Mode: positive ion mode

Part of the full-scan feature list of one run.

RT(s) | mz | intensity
812 | 290.597 | 5.6e1
812 | 511.690 | 2.0e1
812 | 992.454 | 2.0e1
812 | 100.015 | 1.7e1
812 | 1049.400 | 1.7e1
813 | 448.235 | 6.7e1
813 | 987.423 | 4.1e1
813 | 474.250 | 3.8e1
813 | 270.592 | 2.4e1
813 | 1023.365 | 2.3e1
813 | 524.688 | 1.4e1
813 | 336.311 | 6.0e1
813 | 338.265 | 4.2e1
813 | 536.160 | 2.6e1
813 | 615.363 | 2.3e1
813 | 889.447 | 1.8e1
814 | 302.964 | 8.1e1
814 | 893.413 | 7.5e1
814 | 270.086 | 6.7e1
814 | 537.149 | 3.8e1
814 | 530.354 | 3.0e1
814 | 512.200 | 2.3e1
814 | 339.277 | 1.9e1
815 | 839.433 | 2.0e1
815 | 291.094 | 1.5e1
816 | 639.091 | 2.2e1
816 | 304.966 | 2.4e1
817 | 917.443 | 4.2e1
817 | 263.225 | 3.9e1
818 | 182.965 | 3.3e1
819 | 534.250 | 5.3e1
819 | 145.957 | 2.2e1
819 | 893.429 | 1.7e1
819 | 113.967 | 1.6e1
819 | 141.981 | 4.3e1
819 | 245.223 | 2.2e1
819 | 269.960 | 1.7e1
820 | 263.230 | 6.2e1
820 | 115.969 | 2.8e1
820 | 101.077 | 2.4e1
